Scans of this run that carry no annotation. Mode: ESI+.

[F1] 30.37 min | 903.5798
| m/z | rel. int. |
|---|---|
| 221.2300 | 27 |
| 265.2325 | 49 |
| 309.2742 | 69 |
| 313.3901 | 100 |
| 353.2476 | 56 |
| 357.3369 | 51 |
| 397.3394 | 45 |
| 441.3394 | 60 |
| 485.5541 | 44 |
| 529.2720 | 39 |
| 573.5403 | 24 |
| 621.4091 | 17 |
| 679.5911 | 72 |
| 727.5422 | 21 |
| 771.6495 | 28 |
| 815.5536 | 63 |
| 859.6850 | 68 |
| 860.6793 | 42 |

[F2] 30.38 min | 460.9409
| m/z | rel. int. |
|---|---|
| 133.1384 | 19 |
| 177.1436 | 16 |
| 207.7758 | 17 |
| 221.2812 | 33 |
| 229.8434 | 16 |
| 251.8227 | 21 |
| 265.1300 | 17 |
| 287.2813 | 8 |
| 309.2322 | 9 |
| 313.3172 | 18 |
| 319.7064 | 12 |
| 341.2697 | 13 |
| 341.9056 | 21 |
| 348.8914 | 100 |
| 357.1874 | 16 |
| 363.9591 | 16 |
| 415.3655 | 9 |
| 452.5078 | 78 |

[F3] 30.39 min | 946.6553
| m/z | rel. int. |
|---|---|
| 221.2245 | 3 |
| 265.1771 | 5 |
| 309.3041 | 6 |
| 339.3161 | 4 |
| 353.3218 | 4 |
| 383.3851 | 6 |
| 397.4007 | 4 |
| 441.2275 | 4 |
| 485.3517 | 3 |
| 529.3950 | 3 |
| 679.4597 | 7 |
| 841.7327 | 3 |
| 885.7910 | 3 |
| 927.7300 | 14 |
| 929.0906 | 19 |
| 929.7114 | 100 |
| 930.5928 | 52 |
| 943.7093 | 3 |

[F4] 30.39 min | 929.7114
| m/z | rel. int. |
|---|---|
| 221.2340 | 17 |
| 265.3098 | 34 |
| 309.1714 | 37 |
| 339.3115 | 28 |
| 353.3384 | 48 |
| 383.4454 | 31 |
| 397.4650 | 30 |
| 441.3285 | 24 |
| 485.4273 | 21 |
| 529.4006 | 24 |
| 573.4918 | 18 |
| 603.2300 | 20 |
| 679.5034 | 100 |
| 680.5099 | 23 |
| 841.7061 | 31 |
| 842.7220 | 20 |
| 885.6618 | 53 |
| 886.6279 | 20 |

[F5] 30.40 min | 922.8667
| m/z | rel. int. |
|---|---|
| 221.2079 | 2 |
| 265.1690 | 3 |
| 309.2426 | 4 |
| 313.2899 | 4 |
| 353.2884 | 4 |
| 357.2743 | 6 |
| 397.2491 | 3 |
| 441.3830 | 3 |
| 485.3947 | 2 |
| 529.3414 | 2 |
| 679.5126 | 4 |
| 903.7308 | 100 |
| 904.6782 | 43 |
| 905.6569 | 15 |
| 906.5476 | 2 |

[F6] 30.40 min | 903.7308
| m/z | rel. int. |
|---|---|
| 221.1499 | 36 |
| 265.2089 | 54 |
| 309.1949 | 61 |
| 353.2661 | 55 |
| 357.2214 | 100 |
| 397.3726 | 33 |
| 441.2963 | 47 |
| 485.4111 | 37 |
| 529.4124 | 28 |
| 573.3206 | 27 |
| 621.4618 | 19 |
| 679.4553 | 96 |
| 753.5572 | 21 |
| 771.5963 | 28 |
| 815.6666 | 58 |
| 816.6746 | 24 |
| 859.6485 | 50 |
| 860.5400 | 30 |

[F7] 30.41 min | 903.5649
| m/z | rel. int. |
|---|---|
| 221.2214 | 42 |
| 265.2125 | 69 |
| 309.3626 | 76 |
| 313.2380 | 75 |
| 314.2603 | 25 |
| 353.3004 | 55 |
| 357.4142 | 84 |
| 397.3520 | 97 |
| 441.3759 | 60 |
| 485.1852 | 51 |
| 529.4216 | 40 |
| 639.5616 | 25 |
| 679.5002 | 100 |
| 771.5316 | 27 |
| 797.2875 | 26 |
| 815.6402 | 80 |
| 859.5605 | 58 |
| 860.4189 | 27 |

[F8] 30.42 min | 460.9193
| m/z | rel. int. |
|---|---|
| 177.1489 | 11 |
| 199.2098 | 19 |
| 207.7610 | 16 |
| 229.7636 | 16 |
| 265.1509 | 15 |
| 273.7678 | 8 |
| 287.0948 | 10 |
| 309.1962 | 8 |
| 313.3484 | 13 |
| 319.8542 | 17 |
| 348.8736 | 100 |
| 353.3025 | 7 |
| 357.2805 | 18 |
| 363.7815 | 11 |
| 415.4212 | 9 |
| 417.0283 | 9 |
| 438.8674 | 7 |
| 452.5419 | 86 |

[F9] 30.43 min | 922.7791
| m/z | rel. int. |
|---|---|
| 221.1682 | 2 |
| 265.1883 | 4 |
| 309.3357 | 4 |
| 313.2285 | 4 |
| 353.2682 | 3 |
| 357.3541 | 5 |
| 397.3082 | 3 |
| 441.4602 | 2 |
| 485.3263 | 2 |
| 679.5604 | 5 |
| 815.6021 | 2 |
| 859.6429 | 3 |
| 903.6351 | 100 |
| 904.6321 | 50 |
| 905.6586 | 13 |
| 906.7107 | 3 |

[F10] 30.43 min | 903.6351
| m/z | rel. int. |
|---|---|
| 221.0743 | 20 |
| 265.1017 | 36 |
| 267.3253 | 20 |
| 309.3235 | 48 |
| 313.3186 | 66 |
| 353.2913 | 72 |
| 357.2909 | 96 |
| 358.3075 | 21 |
| 397.3592 | 34 |
| 441.4401 | 51 |
| 485.4409 | 26 |
| 529.2421 | 26 |
| 573.4426 | 31 |
| 679.4588 | 100 |
| 815.6076 | 57 |
| 816.5629 | 21 |
| 859.6330 | 62 |
| 860.7358 | 21 |

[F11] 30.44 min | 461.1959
| m/z | rel. int. |
|---|---|
| 133.1173 | 24 |
| 177.1188 | 17 |
| 229.8174 | 23 |
| 249.2191 | 10 |
| 251.7401 | 29 |
| 265.2650 | 20 |
| 273.8987 | 9 |
| 287.2103 | 16 |
| 309.2710 | 9 |
| 313.3529 | 17 |
| 319.8680 | 16 |
| 331.3301 | 7 |
| 348.9116 | 100 |
| 353.3245 | 7 |
| 357.2079 | 20 |
| 363.9157 | 21 |
| 415.3574 | 11 |
| 439.1005 | 11 |

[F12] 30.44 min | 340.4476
| m/z | rel. int. |
|---|---|
| 89.0832 | 23 |
| 133.0602 | 48 |
| 151.1554 | 5 |
| 155.1243 | 29 |
| 155.8856 | 3 |
| 175.1480 | 2 |
| 177.1936 | 70 |
| 195.1968 | 5 |
| 222.1774 | 3 |
| 222.8807 | 2 |
| 243.2691 | 100 |
| 244.2719 | 4 |
| 265.2124 | 21 |
| 266.1016 | 6 |
| 287.3563 | 14 |
| 309.3475 | 3 |
| 318.2801 | 22 |
| 319.1841 | 3 |

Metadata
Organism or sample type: Natrarchaeobius haloalkaliphilus
Mass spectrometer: LTQ XL
Setting: hypersaline lake isolate
Material: archaeal biomass lipid extract
Title: Lipidome of archaea From Hypersaline Lakes2
Keywords: amylolytic natronoarchaea, sulfur-respiring haloarchaea, hypersaline lakes, lipids, archaea
